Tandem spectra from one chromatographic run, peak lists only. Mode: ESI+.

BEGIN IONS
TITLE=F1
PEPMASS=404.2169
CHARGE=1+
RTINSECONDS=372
105.0716 100
121.0667 33
93.0715 18
69.0346 14
102.9687 7
147.0675 6
315.1498 5
129.0567 5
91.0557 5
119.0515 4
79.0555 4
83.0505 4
85.0296 3
111.0458 3
END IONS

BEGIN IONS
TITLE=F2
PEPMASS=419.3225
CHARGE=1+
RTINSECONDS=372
71.0867 100
149.0258 78
85.1025 59
57.0710 45
127.1499 6
313.0277 4
251.0247 4
END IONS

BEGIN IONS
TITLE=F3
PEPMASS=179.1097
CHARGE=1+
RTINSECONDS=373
57.0346 100
179.1094 80
151.0774 24
133.0670 6
105.0709 5
128.0053 4
129.9106 4
END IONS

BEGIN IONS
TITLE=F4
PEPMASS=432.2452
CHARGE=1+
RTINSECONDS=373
105.0716 100
121.0669 27
93.0712 11
69.0347 9
267.1269 4
147.0674 3
387.1844 3
129.0566 3
END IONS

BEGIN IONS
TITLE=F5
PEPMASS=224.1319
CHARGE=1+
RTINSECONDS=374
224.1316 100
93.0714 83
165.0573 38
79.0555 27
121.0667 25
91.0557 23
113.9654 15
58.0663 15
119.0511 10
60.0820 10
200.9759 8
155.9772 7
141.9609 6
159.9716 6
95.0507 5
77.0399 4
56.9433 4
97.9701 4
END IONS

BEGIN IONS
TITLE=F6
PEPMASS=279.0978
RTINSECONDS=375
149.0257 100
279.0976 81
219.0605 34
201.0496 26
173.0546 5
57.0710 5
205.0887 3
END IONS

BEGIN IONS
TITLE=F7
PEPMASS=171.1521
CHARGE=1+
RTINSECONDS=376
72.0455 100
89.0723 89
171.1519 87
83.0868 27
55.0553 25
100.1135 12
144.1742 4
END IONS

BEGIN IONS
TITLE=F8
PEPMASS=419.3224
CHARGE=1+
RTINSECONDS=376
71.0867 100
149.0257 84
85.1025 56
57.0710 50
127.1505 9
121.0303 4
307.6894 4
END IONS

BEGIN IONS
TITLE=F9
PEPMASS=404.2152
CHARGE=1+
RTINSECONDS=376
105.0716 100
121.0670 42
93.0715 26
69.0346 15
99.0456 5
150.9872 5
102.9687 5
65.0206 5
81.0348 5
55.9974 5
51.0141 4
END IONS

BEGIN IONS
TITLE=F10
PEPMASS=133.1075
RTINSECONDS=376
87.1011 100
86.0978 23
89.0034 20
98.0087 9
117.9614 6
90.0022 6
88.0229 5
70.0745 5
END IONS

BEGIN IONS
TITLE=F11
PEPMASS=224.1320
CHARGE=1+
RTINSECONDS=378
224.1317 100
93.0714 79
165.0573 38
79.0555 29
91.0557 22
121.0668 21
113.9656 17
58.0663 15
60.0820 10
141.9612 8
119.0510 8
159.9720 7
155.9773 6
200.9760 6
95.0507 5
77.0397 4
177.9598 3
97.9701 3
END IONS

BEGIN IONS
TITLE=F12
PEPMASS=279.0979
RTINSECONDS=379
149.0257 100
279.0974 99
219.0602 38
201.0496 25
108.0460 5
57.0708 5
173.0546 4
204.0473 4
END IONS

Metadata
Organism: Mus musculus
Instrument: Q Exactive
Title: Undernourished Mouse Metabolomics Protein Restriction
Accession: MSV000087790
